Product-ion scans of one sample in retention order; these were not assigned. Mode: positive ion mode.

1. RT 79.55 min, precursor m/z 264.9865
m/z (Th)|I(rel)
119.0541|4
121.0175|8
125.1271|5
134.1298|7
146.1073|4
147.1279|3
149.1266|13
153.0529|5
155.1561|4
163.1140|4
175.0634|4
177.1059|18
179.1754|5
181.1802|18
199.0177|8
204.1453|4
206.1646|5
206.9986|24
209.1643|4
219.1081|15
221.0631|4
223.1953|12
224.2596|8
229.2520|24
230.1172|3
246.2292|13
247.2625|100
248.2243|6

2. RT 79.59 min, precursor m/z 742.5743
m/z (Th)|I(rel)
184.0140|100
502.4550|8
601.7167|84
683.6996|13
707.6456|3
724.9862|6

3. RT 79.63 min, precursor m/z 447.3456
m/z (Th)|I(rel)
99.0381|21
141.0334|81
148.9591|9
288.0746|5
289.1137|100
307.2024|38
429.3824|4
431.0546|4

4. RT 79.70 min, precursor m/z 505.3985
m/z (Th)|I(rel)
113.1052|12
175.0019|9
179.1345|19
221.1291|9
226.9790|30
247.2590|13
262.1895|12
267.2368|9
316.2571|11
323.2978|16
329.2592|16
339.3370|39
353.1805|18
364.1779|11
374.0556|40
387.3347|20
388.2512|22
404.1013|17
415.2597|11
418.4281|10
423.4390|25
443.3545|25
445.3646|97
446.3829|36
447.3096|100
448.4027|25
453.0344|19
462.5209|14
463.3349|15
469.5641|71
476.4456|25
480.3962|13
488.5600|73
490.5799|13
496.0525|38
497.0558|81

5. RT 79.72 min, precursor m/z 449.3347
m/z (Th)|I(rel)
85.0559|7
86.1162|4
99.0972|5
100.0859|8
141.1244|40
142.1250|25
143.1194|14
150.0412|5
173.1628|4
179.0516|8
258.9473|5
263.2086|4
289.2170|10
290.2320|36
291.2133|49
307.3472|5
308.2071|14
309.2396|10
334.2639|4
364.3844|5
365.3556|7
373.3625|7
389.3069|37
390.2979|7
391.3066|34
403.4882|6
405.3526|4
408.0204|5
410.9436|6
413.4216|15
420.8696|5
428.4495|8
431.4156|100
432.3577|12
433.2268|7
440.9527|9

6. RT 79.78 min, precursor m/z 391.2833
m/z (Th)|I(rel)
71.0353|10
113.0568|22
148.9702|100
166.9638|23
261.1553|16
279.1273|89
373.3862|7

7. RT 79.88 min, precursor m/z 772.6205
m/z (Th)|I(rel)
184.0073|100
412.3424|7
504.5634|11
508.5376|3
629.7406|4
630.7460|6
631.6535|50
649.7203|7
674.6470|3
713.5894|4
729.6077|65
730.6500|9
754.2484|4
755.0003|6
755.6624|6

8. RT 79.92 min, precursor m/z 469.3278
m/z (Th)|I(rel)
157.0853|3
184.0332|3
195.2232|5
213.1250|16
279.1464|3
287.0319|7
295.2614|4
297.3269|5
315.3341|4
329.2829|90
330.2355|12
337.3032|7
351.3111|5
371.1917|3
375.3113|5
395.3363|6
397.2923|5
408.4340|10
409.2902|40
410.3429|21
411.3733|13
426.6507|4
427.3354|5
434.4381|4
437.5024|3
439.4427|37
451.3771|100
452.4589|73
460.7457|20

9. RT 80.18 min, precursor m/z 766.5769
m/z (Th)|I(rel)
184.0094|42
521.5634|3
526.4371|6
625.5670|100
707.5523|52
723.6582|15
749.6510|5

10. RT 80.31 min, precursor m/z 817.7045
m/z (Th)|I(rel)
184.0274|100
185.1396|23
186.0494|14
676.7513|11
694.7455|11
740.9239|3
757.7360|8
758.7133|58
759.8135|6
774.5963|12
799.8635|28
808.9695|5

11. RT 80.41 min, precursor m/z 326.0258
m/z (Th)|I(rel)
136.1482|3
140.0868|5
150.1271|4
151.1686|4
166.0824|6
170.1808|4
177.0924|4
184.1795|5
191.1203|4
193.0740|3
209.2080|9
214.2136|4
224.2082|4
225.1066|4
232.2206|4
235.1986|7
237.1180|7
239.1811|7
241.2574|6
242.2939|12
250.1170|11
253.2946|10
257.1490|4
257.9806|3
263.2645|3
265.0226|6
266.0701|100
266.9721|31
268.0504|14
284.2997|14
285.0116|6
291.2661|18
292.2886|5
307.1868|29
308.2904|47
309.2340|24

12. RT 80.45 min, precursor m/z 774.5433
m/z (Th)|I(rel)
183.9512|27
385.2940|5
390.3467|14
414.3464|7
481.2827|3
633.6143|23
650.6841|4
651.6484|7
731.5739|100
756.7054|6

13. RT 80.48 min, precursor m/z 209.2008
m/z (Th)|I(rel)
110.1130|3
123.1037|9
131.0865|7
138.9011|12
145.0071|6
149.0914|79
167.1356|26
168.0473|37
173.1660|8
191.1051|100
191.9202|12

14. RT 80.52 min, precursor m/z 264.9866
m/z (Th)|I(rel)
207.0030|4
221.9925|9
222.9765|100
223.9779|71
224.9787|31
264.9865|52

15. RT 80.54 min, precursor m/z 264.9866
m/z (Th)|I(rel)
68.0232|4
81.0376|4
83.0999|5
109.1432|5
123.1325|9
125.1187|3
126.0726|7
132.0953|28
133.1325|25
134.1412|4
135.1234|5
147.0889|5
149.1443|6
165.1501|4
176.1418|3
177.1601|5
181.1886|4
187.1974|5
204.1401|4
205.2593|11
205.8801|3
207.1996|3
208.1938|6
221.2361|6
223.1006|3
223.9563|5
229.2164|7
236.2651|3
237.1287|9
246.1275|6
247.2254|100
248.0760|4

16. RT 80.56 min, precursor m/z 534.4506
m/z (Th)|I(rel)
152.1580|5
228.2074|5
281.2392|6
284.7836|8
293.1895|12
305.3340|8
327.2472|5
346.1897|10
353.3353|4
371.2935|6
383.1891|5
402.1971|4
404.4164|11
409.1821|4
433.4253|17
435.7473|6
436.4920|5
439.2986|27
446.3592|10
447.3802|17
457.6742|6
461.4545|11
474.2561|47
475.2820|41
476.3947|29
477.4303|20
479.5659|7
490.3450|5
491.5227|8
492.4711|19
498.7209|10
499.5435|18
501.5923|6
504.4088|18
516.4984|75
517.4660|100

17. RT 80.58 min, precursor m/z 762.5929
m/z (Th)|I(rel)
183.9832|100
185.1014|13
186.0707|8
378.3856|9
385.3367|3
621.5811|16
719.5868|18
744.5270|10
745.7416|5

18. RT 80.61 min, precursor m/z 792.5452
m/z (Th)|I(rel)
95.0852|4
109.1009|3
120.9659|7
146.9816|8
164.0081|10
184.0730|100
185.0765|6
341.3032|5
629.5400|3
650.5197|13
651.5316|39
733.5109|5

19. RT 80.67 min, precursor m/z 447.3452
m/z (Th)|I(rel)
85.0059|25
99.0581|22
141.0536|86
148.9190|10
289.0997|100
307.1403|37
429.3647|4

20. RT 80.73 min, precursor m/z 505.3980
m/z (Th)|I(rel)
179.0094|3
265.3096|4
294.2344|7
305.9615|6
314.9847|3
341.3249|10
342.0936|6
351.3943|4
359.4064|6
362.4294|3
364.3979|6
377.2861|4
387.6559|11
393.1938|6
401.4033|4
409.2340|4
420.1019|5
421.1268|7
428.3558|4
431.4562|10
441.3725|5
445.4542|35
447.1068|24
447.7851|6
456.1375|5
457.3825|3
459.3255|9
460.1754|4
462.4273|8
470.2834|8
477.5836|13
487.5149|100
488.4806|20
489.4372|7
496.4519|8
497.2100|30

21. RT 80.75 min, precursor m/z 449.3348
m/z (Th)|I(rel)
85.1088|35
99.0918|33
135.1336|7
138.1110|10
141.0812|72
142.1565|68
151.0390|12
155.2024|9
179.0618|18
217.1610|10
253.2478|11
261.2907|11
277.3448|9
289.2603|39
290.3281|58
291.3171|100
308.2624|62
309.3014|46
318.1897|8
325.2374|8
335.3309|29
354.3121|12
355.3969|11
361.3789|9
369.4397|18
377.4664|8
387.4342|21
389.2531|81
391.1997|78
393.4638|18
410.4166|8
417.6810|13
419.4571|40
420.0729|19
427.8057|13
432.5238|8

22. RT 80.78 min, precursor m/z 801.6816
m/z (Th)|I(rel)
184.0009|100
660.7395|6
743.7044|11
758.6995|11
759.7364|11
783.7961|25
784.8321|4

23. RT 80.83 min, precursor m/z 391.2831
m/z (Th)|I(rel)
113.0659|25
148.9587|100
167.0537|22
261.0141|13
279.1725|85
373.3383|5

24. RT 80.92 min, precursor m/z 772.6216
m/z (Th)|I(rel)
184.0111|100
184.9168|3
412.3555|4
504.5031|9
508.5877|3
630.8265|5
631.6863|44
649.5560|5
713.7089|3
714.8372|4
729.6209|50
730.6897|6
754.1688|3
754.9280|7
755.8439|7

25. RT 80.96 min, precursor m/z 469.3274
m/z (Th)|I(rel)
170.9795|9
222.1540|3
287.0943|4
289.1509|4
306.2619|6
329.1880|100
330.2445|18
333.3254|4
337.2473|6
343.2538|5
381.2249|7
382.1642|7
391.4569|5
395.1480|3
409.3203|51
410.3386|16
411.3850|12
425.3733|4
427.4574|10
428.0575|4
429.0056|5
430.8918|24
433.2614|4
439.5080|14
450.8034|13
451.5080|47
452.4037|54
454.3273|4
460.6829|8
461.5356|8

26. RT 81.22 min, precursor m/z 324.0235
m/z (Th)|I(rel)
129.0053|3
149.0065|9
179.0558|5
196.1108|4
198.2011|4
204.2268|7
210.2339|6
222.1083|5
227.1884|6
234.2584|4
235.2265|7
240.1044|5
243.2730|4
247.7396|5
261.2751|4
263.2653|6
264.1064|36
265.1632|31
266.2672|3
267.3025|7
268.3346|7
269.8267|4
282.1216|7
295.2612|6
303.3692|3
305.3358|28
306.3322|100
307.3651|37

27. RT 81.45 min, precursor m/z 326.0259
m/z (Th)|I(rel)
130.9233|5
179.0797|5
181.0116|5
217.1793|4
219.1924|5
237.2664|4
241.2953|7
263.1314|5
265.1955|6
266.1172|100
267.0099|33
268.2844|18
270.2781|4
285.3467|3
291.2268|4
307.3393|16
308.3169|63
309.2263|12

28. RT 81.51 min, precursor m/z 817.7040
m/z (Th)|I(rel)
184.0100|100
185.0291|28
185.9836|6
676.7520|10
694.5518|9
757.5881|13
758.6153|53
773.8877|5
774.6953|14
799.7623|34
800.6957|4
808.8606|6
817.6997|19

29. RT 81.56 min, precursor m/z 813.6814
m/z (Th)|I(rel)
184.0023|100
528.3461|4
673.5995|12
753.5679|7
754.7383|11
755.6622|5
770.8524|3
771.6551|13
795.2595|4
795.9338|20

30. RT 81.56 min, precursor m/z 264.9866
m/z (Th)|I(rel)
207.0033|3
221.9923|7
222.9765|100
223.9778|71
224.9786|27
264.9864|52

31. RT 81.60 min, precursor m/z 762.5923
m/z (Th)|I(rel)
183.9955|100
184.9709|21
186.0690|8
378.4480|5
385.3677|4
621.5409|18
702.7972|4
719.5235|13
744.5391|5
745.6292|7

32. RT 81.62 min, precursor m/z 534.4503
m/z (Th)|I(rel)
162.0963|5
199.1984|7
283.3352|5
293.2222|5
371.3668|11
372.3081|9
378.2697|6
381.1576|10
399.9912|6
406.2899|13
408.8326|19
423.2893|4
427.9958|11
432.2536|9
435.3295|7
439.4257|4
441.4655|7
449.8370|21
453.3729|10
469.5529|5
471.3084|17
474.4579|23
475.3703|30
476.2509|7
477.2122|23
481.0612|5
488.3967|10
491.1382|13
493.2888|21
498.2935|8
499.4596|31
516.6063|100
517.5574|53
524.9273|8
526.0261|15
528.2127|8

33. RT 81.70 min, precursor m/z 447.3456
m/z (Th)|I(rel)
85.0635|23
99.0456|20
141.0729|80
148.9694|7
289.1552|100
307.1707|33
429.4417|4

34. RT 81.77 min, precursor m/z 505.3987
m/z (Th)|I(rel)
111.0718|5
147.1764|5
195.1915|5
225.2440|10
245.1585|6
281.1677|9
291.3432|4
297.9976|4
316.3792|3
329.2589|4
333.3530|4
351.2711|8
355.1745|5
377.3472|4
391.4687|7
406.3646|4
414.9166|10
418.4136|3
420.4372|5
421.2628|7
427.3448|5
429.3828|14
431.5136|13
445.4695|54
446.4120|11
447.4251|61
449.7045|4
460.7307|11
461.7935|10
463.4917|20
474.9666|4
477.6659|4
487.5491|100
496.4003|15
497.2059|36
497.8418|4

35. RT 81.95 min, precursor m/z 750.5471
m/z (Th)|I(rel)
361.3111|25
364.3048|23
365.2372|4
387.3782|10
390.2703|100
392.3831|13
609.6513|11
626.7167|30
627.6956|4
707.5779|21
732.6916|20

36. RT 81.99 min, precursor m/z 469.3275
m/z (Th)|I(rel)
139.1731|4
171.0794|6
185.1165|3
213.2648|6
279.2417|4
293.3652|5
298.8894|4
321.6909|4
323.3571|4
329.3390|100
330.2190|13
339.2991|5
343.4247|3
348.1375|3
351.1264|3
381.2822|5
383.1760|5
403.4637|3
408.4506|6
409.4144|38
410.4591|11
411.3496|5
413.3772|3
423.3328|5
427.3933|7
428.4587|5
439.7417|23
450.8065|8
452.4860|70
460.7975|11

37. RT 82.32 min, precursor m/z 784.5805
m/z (Th)|I(rel)
184.0008|100
601.5417|14
724.6106|13
725.5607|62
726.6555|6
767.6710|4

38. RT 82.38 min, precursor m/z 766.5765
m/z (Th)|I(rel)
184.0097|42
495.8679|4
526.5064|4
625.6678|100
707.6335|77
708.7444|7
723.6942|18
749.0267|4
749.7770|5

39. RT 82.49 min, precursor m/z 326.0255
m/z (Th)|I(rel)
88.0866|4
132.0939|5
154.1790|4
170.0776|5
183.0915|8
208.1790|4
209.1737|7
213.1432|10
223.0789|6
228.2797|5
237.2133|7
251.8776|10
255.2285|3
263.1897|5
265.0094|7
266.0503|100
267.1393|27
268.2496|4
270.2536|12
284.1743|19
307.3633|24
308.3110|30
309.1759|19

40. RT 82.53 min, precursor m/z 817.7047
m/z (Th)|I(rel)
184.0185|100
185.0260|28
186.1075|10
671.9666|4
676.7166|9
694.6420|8
757.7455|9
758.6590|59
759.8128|4
774.7026|17
799.8511|35
800.7591|7

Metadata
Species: Papio anubis
Acquired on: LTQ Orbitrap Velos (Thermo Scientific)
Material: fetal cardiac tissue
Study: MetaboLights MTBLS426 - GNPS Sexual dimorphism in the fetal cardiac response to maternal nutrient restriction.
